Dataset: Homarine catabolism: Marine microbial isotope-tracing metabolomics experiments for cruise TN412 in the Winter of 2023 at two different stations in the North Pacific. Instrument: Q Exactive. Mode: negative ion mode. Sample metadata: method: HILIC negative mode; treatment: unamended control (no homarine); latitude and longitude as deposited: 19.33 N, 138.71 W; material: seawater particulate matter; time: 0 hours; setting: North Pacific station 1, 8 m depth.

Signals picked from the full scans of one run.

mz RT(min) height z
61.001 0.19 3.9e5 -
559.815 0.24 3.0e5 -
145.983 0.35 5.2e5 -
61.987 0.36 2.3e6 -
106.040 0.49 5.2e5 -
80.011 0.53 1.2e6 -
94.979 0.53 7.2e5 -
61.987 0.55 2.1e6 -
61.987 0.63 2.1e6 -
61.987 0.69 2.2e6 -
106.040 0.77 4.5e5 -
61.987 1.06 2.1e6 -
80.964 1.50 6.3e5 -
212.075 1.51 6.2e7 1
293.176 1.51 3.5e5 1
199.170 1.53 3.1e5 -
61.115 1.53 2.6e5 -
61.001 1.56 5.5e5 -
214.081 1.56 2.6e5 -
61.987 1.58 2.4e6 -
223.020 1.58 7.8e5 -
106.040 1.58 3.3e5 -
162.982 1.59 4.2e5 -
118.991 1.59 2.4e5 -
171.138 1.61 3.6e5 -
209.095 1.65 5.9e5 -
157.123 1.70 1.6e6 1
143.107 1.80 4.9e5 1
319.140 1.80 2.8e5 1
159.084 1.82 9.3e5 1
80.011 1.93 4.4e5 -
176.843 1.93 3.5e5 -
178.843 1.93 2.7e5 -
392.847 1.94 2.6e5 -
158.911 1.96 1.3e6 -
160.911 1.96 1.3e6 -
100.985 1.99 9.0e5 -
129.091 1.99 2.6e5 -
80.964 2.00 5.7e5 -
61.987 2.02 2.2e6 -
207.012 2.02 6.0e5 1
61.001 2.05 4.5e5 -
61.987 2.09 2.3e6 -
100.985 2.17 8.1e5 -
61.987 2.22 2.3e6 -
91.021 2.23 2.4e6 1
149.060 2.23 3.5e5 -
74.990 2.23 2.4e5 -
115.075 2.25 1.0e6 1
171.011 2.26 7.2e5 -
94.979 2.26 6.8e5 -
61.001 2.26 3.8e5 -
131.070 2.29 3.4e5 -
135.044 2.31 5.9e5 -
237.124 2.31 5.6e5 1
100.985 2.32 7.3e5 -
106.040 2.35 3.3e5 -
101.060 2.35 2.5e5 -
80.964 2.37 5.0e5 -
61.001 2.41 3.8e5 -
122.967 2.69 5.9e5 -
61.987 2.75 2.1e6 -
106.040 2.87 6.1e5 -
83.024 2.87 3.0e5 -
337.906 2.98 2.6e5 -
122.966 3.01 6.0e5 -
61.001 3.01 3.6e5 -
80.964 3.03 6.2e5 -
61.987 3.07 2.3e6 -
61.115 3.16 2.6e5 -
61.987 3.26 2.7e6 -
122.967 3.26 9.6e5 -
100.985 3.26 7.5e5 -
121.028 3.27 2.8e5 -
61.987 3.49 2.2e6 -
61.987 3.55 2.2e6 -
61.987 3.61 2.1e6 -
122.967 3.62 4.9e5 -
61.001 3.76 3.3e5 -
61.987 3.81 2.2e6 -
80.964 3.82 4.8e5 -
106.040 3.85 7.0e5 -
83.024 3.96 3.2e5 -
106.040 4.10 7.5e5 -
87.044 4.10 2.9e5 -
61.987 4.22 2.5e6 -
122.967 4.22 5.0e5 -
100.985 4.24 5.3e5 -
80.964 4.27 7.0e5 -
61.001 4.28 4.8e5 -
61.987 4.37 2.5e6 -
283.264 4.40 5.0e5 -
61.002 4.43 2.7e5 -
61.987 4.46 2.4e6 -
80.964 4.62 5.1e5 -
61.987 4.66 2.2e6 -
106.040 4.69 6.6e5 -
82.953 4.74 3.2e5 -
61.987 4.75 2.4e6 -
61.987 4.86 2.3e6 -
106.040 5.06 1.1e6 -
80.964 5.06 5.1e5 -
83.024 5.06 4.3e5 -
134.046 5.20 3.6e5 1
61.001 5.20 3.3e5 -
106.040 5.24 7.5e5 -
61.987 5.34 2.3e6 -
134.046 5.34 3.8e5 -
93.000 5.35 1.2e6 -
61.001 5.37 4.0e5 -
106.040 5.55 9.4e5 -
61.987 5.64 2.3e6 -
126.904 5.81 1.9e6 -
106.040 5.84 7.1e5 -
83.024 5.84 3.8e5 -
61.987 6.04 2.7e7 1
146.965 6.07 1.4e6 -
80.964 6.09 5.0e5 -
61.987 6.36 2.7e6 -
71.013 6.45 3.0e5 -
61.987 6.47 2.6e6 -
61.001 6.58 3.1e5 -
248.973 6.77 2.5e7 1
162.959 6.77 1.6e6 -
228.932 6.77 1.3e6 -
188.939 6.77 1.1e6 -
122.967 6.77 1.1e6 -
294.904 6.77 9.4e5 -
400.868 6.77 8.5e5 -
100.985 6.77 8.4e5 -
334.897 6.77 7.3e5 -
166.957 6.77 4.3e5 -
367.882 6.77 3.6e5 -
440.861 6.77 2.9e5 -
347.886 6.77 2.8e5 -
61.987 6.82 6.2e6 -
96.959 6.82 2.4e5 -
106.040 6.84 1.0e6 -
80.964 6.88 5.1e5 -
87.044 6.90 3.0e5 -
61.987 6.91 3.9e6 -
61.987 7.10 3.1e6 -
89.023 7.17 2.8e6 -
61.001 7.17 3.2e5 -
61.987 7.22 2.4e6 -
61.987 7.30 4.5e6 -
347.886 7.30 3.2e5 -
106.040 7.45 1.2e6 -
166.957 7.45 5.6e5 -
83.024 7.45 4.4e5 -
107.035 7.45 2.4e5 -
61.987 7.46 5.4e6 -
162.959 7.46 2.1e6 -
228.932 7.46 2.1e6 -
122.967 7.46 1.5e6 -
188.939 7.46 1.5e6 -
294.904 7.46 1.4e6 -
400.868 7.46 1.3e6 -
334.897 7.46 1.2e6 -
100.985 7.46 1.1e6 -
80.964 7.46 7.1e5 -
347.886 7.46 4.8e5 -
367.882 7.46 4.1e5 -
440.861 7.46 3.4e5 -
144.975 7.46 3.3e5 -
146.965 7.46 3.0e5 -
268.925 7.46 2.7e5 -
61.001 7.48 5.0e5 -
61.987 7.54 2.5e6 -
61.987 7.65 2.5e6 -
61.987 7.73 2.4e6 -
100.984 7.76 4.2e5 -
166.054 7.79 2.0e6 -
106.040 7.81 6.2e5 -
80.964 7.85 5.1e5 -
61.001 7.94 2.8e5 -
61.987 8.04 2.2e6 -
106.040 8.17 8.0e5 -
61.987 8.26 2.5e6 -
80.964 8.29 5.5e5 -
61.987 8.36 2.3e6 -
124.990 8.36 3.7e5 -
61.001 8.36 3.4e5 -
106.040 8.42 5.3e5 -
128.034 8.43 9.5e5 1
124.990 8.43 6.2e5 -
61.987 8.57 2.3e6 -
61.987 8.65 2.2e6 -
61.001 8.65 3.3e5 -
80.964 8.68 5.7e5 -
61.987 8.71 2.4e6 -
106.040 8.85 4.1e5 -
61.987 8.88 2.2e6 -
76.969 8.88 3.7e5 -
75.008 9.02 6.3e5 -
80.964 9.02 4.8e5 -
150.041 9.04 4.3e5 -
61.987 9.11 2.1e6 -
80.964 9.11 5.2e5 -
61.001 9.16 3.6e5 -
172.957 9.20 3.1e5 -
162.959 9.24 1.1e6 -
100.984 9.24 1.0e6 -
122.966 9.24 9.5e5 -
188.939 9.24 8.1e5 -
400.868 9.24 6.4e5 -
166.957 9.24 4.8e5 -
80.011 9.24 3.8e5 -
347.886 9.24 2.4e5 -
80.964 9.25 4.9e5 -
94.979 9.33 2.6e6 -
180.826 9.56 1.8e6 -
182.824 9.57 3.6e6 -
184.822 9.57 1.8e6 -
61.987 9.62 1.1e6 -
252.884 9.65 3.2e5 -
140.918 9.67 4.1e6 1
155.001 9.67 2.5e5 -
80.916 9.69 4.6e7 -
78.918 9.69 3.8e7 -
61.995 9.69 7.3e6 -
62.996 9.69 5.5e6 1
160.842 9.69 5.2e5 -
254.882 9.69 3.6e5 -
158.844 9.69 2.7e5 -
61.001 9.75 6.1e5 -
61.115 9.75 2.5e5 -
61.996 9.76 6.4e5 -
61.987 9.80 2.3e6 -
100.985 9.80 1.2e6 -
80.011 9.80 5.3e5 -
61.001 9.80 4.1e5 -
80.964 9.83 6.0e5 -
106.040 9.84 7.4e5 -
83.024 9.84 2.8e5 -
106.040 9.91 5.6e5 -
61.987 9.95 1.3e6 -
61.002 10.00 2.5e5 -
61.987 10.03 1.4e6 -
80.964 10.05 5.2e5 -
80.964 10.10 4.7e5 -
162.959 10.10 3.3e5 -
228.932 10.10 3.1e5 -
106.040 10.27 3.3e5 -
98.966 10.36 5.1e5 -
244.083 10.37 1.2e6 1
208.934 10.37 4.3e5 -
155.001 10.40 1.7e6 -
138.874 10.40 4.9e5 -
106.040 10.42 2.7e5 -
136.877 10.45 4.9e5 -
406.903 10.45 2.6e5 1
92.927 10.48 2.7e6 -
96.921 10.48 3.8e5 -
106.040 10.48 3.4e5 -
61.987 10.50 1.2e6 -
94.924 10.54 1.9e6 -
80.964 10.56 3.8e5 -
246.057 10.56 3.4e5 -
346.891 10.59 2.8e5 -
167.020 11.04 3.5e5 1
135.029 11.06 3.0e5 -
112.985 11.18 2.6e5 -
87.971 11.18 2.4e5 -
106.040 11.23 6.1e5 -
140.975 11.23 2.8e5 -
142.972 11.23 2.6e5 -
70.945 11.24 1.5e6 -
72.942 11.24 1.3e6 -
87.971 11.24 2.7e5 -
195.976 11.24 2.5e5 -
61.987 11.26 8.4e6 -
74.939 11.26 3.0e5 -
184.007 11.29 3.6e5 -
96.969 11.32 5.3e6 1
146.866 11.35 3.2e5 -
144.869 11.35 3.1e5 -
92.927 11.37 3.0e6 -
94.924 11.37 2.1e6 -
130.888 11.37 8.3e5 1
128.891 11.37 6.3e5 1
96.921 11.37 3.7e5 -
406.903 11.37 2.7e5 -
152.883 11.37 2.6e5 -
208.934 11.38 6.5e5 -
155.910 11.38 3.3e5 -
210.931 11.38 2.4e5 -
80.916 11.40 2.6e5 -
106.040 11.46 7.2e5 1
115.003 11.54 1.5e6 1
71.013 11.54 3.7e5 -
166.054 11.55 5.8e5 1
122.967 11.58 2.9e5 -
61.987 11.61 2.4e6 -
106.040 11.68 4.1e5 -
95.979 11.71 5.3e5 -
154.947 11.72 2.0e6 -
124.006 11.72 7.6e5 -
232.925 11.72 7.1e5 -
208.934 11.72 6.3e5 -
194.939 11.72 3.6e5 -
286.912 11.72 2.5e5 -
94.979 11.74 1.0e7 -
172.957 11.74 4.6e6 -
76.969 11.74 1.3e6 -
173.957 11.74 5.0e5 1
96.976 11.74 3.3e5 -
174.954 11.74 3.2e5 -
61.001 11.75 4.7e5 -
106.040 11.83 3.2e5 -
128.031 11.85 1.2e6 -
106.040 11.92 7.1e5 -
106.040 11.98 3.1e5 -
289.054 12.02 3.2e5 -
268.076 12.02 2.5e5 1
61.987 12.03 2.1e6 -
145.061 12.05 7.5e5 1
267.072 12.06 2.7e6 -
167.043 12.06 2.6e5 -
121.028 12.19 7.3e5 1
165.019 12.20 2.0e6 -
61.987 12.22 2.1e6 -
341.109 12.26 2.4e5 -
80.964 12.28 5.5e5 -
91.021 12.29 2.5e5 -
61.001 12.34 2.9e5 -
228.932 12.42 4.6e5 -
106.040 12.43 3.3e5 -
162.959 12.45 5.1e5 -
188.939 12.45 3.6e5 -
80.964 12.53 4.2e5 -
104.034 12.53 3.0e5 -
102.055 12.67 5.8e5 -
61.987 12.68 1.9e6 -
168.027 12.71 1.0e6 -
359.045 12.71 2.4e5 -
102.055 12.73 8.6e5 1
106.040 12.73 5.2e5 -
208.020 12.73 4.1e5 -
146.045 12.74 6.4e6 1
128.034 12.74 8.0e5 1
80.964 12.74 3.7e5 -
315.081 12.74 3.4e5 -
337.063 12.74 2.8e5 -
61.987 12.77 1.8e6 -
273.992 12.79 2.6e5 -
106.040 12.83 5.9e5 -
90.970 12.87 2.9e5 -
317.055 12.88 3.5e5 1
61.001 12.90 3.5e5 -
132.029 12.96 6.9e5 -
87.044 13.01 2.6e5 -
61.987 13.21 1.7e6 -
61.987 13.29 1.7e6 -
117.018 13.36 7.7e5 1
61.987 13.38 1.6e6 -
147.029 13.38 2.6e5 -
73.028 13.39 2.7e5 -
90.970 13.41 3.2e5 -
133.013 13.43 1.4e6 1
106.040 13.47 4.4e5 -
90.970 13.57 3.3e5 -
80.964 13.61 4.8e5 -
61.987 13.65 1.7e6 -
103.998 13.66 2.9e5 -
80.964 13.76 5.0e5 -
61.001 13.80 3.3e5 -
103.003 13.87 2.7e5 -
175.024 13.88 5.1e5 -
61.987 13.91 1.5e6 -
90.970 13.96 3.8e5 -
133.013 14.00 1.4e6 1
61.001 14.02 4.6e5 -
121.028 14.02 2.9e5 -
165.019 14.04 1.1e6 1
106.040 14.04 4.4e5 -
61.987 14.10 2.1e6 -
100.985 14.10 9.9e5 -
122.967 14.10 6.1e5 -
228.932 14.10 6.0e5 -
162.959 14.10 5.8e5 -
400.868 14.10 4.5e5 -
294.904 14.10 4.2e5 -
188.939 14.10 3.8e5 -
80.916 14.10 3.7e5 -
78.918 14.10 3.5e5 -
334.896 14.10 3.4e5 -
166.957 14.10 2.5e5 -
106.040 14.18 4.3e5 -
80.964 14.35 4.7e5 -
106.040 14.42 3.7e5 -
61.987 14.52 1.5e6 -
61.987 14.57 1.5e6 -
90.970 14.71 3.8e5 -
94.992 14.78 3.4e5 -
158.934 14.92 2.8e5 -
62.996 14.98 6.0e6 -
61.995 14.99 8.3e6 -
97.958 14.99 3.8e6 -
96.712 15.01 8.8e5 -
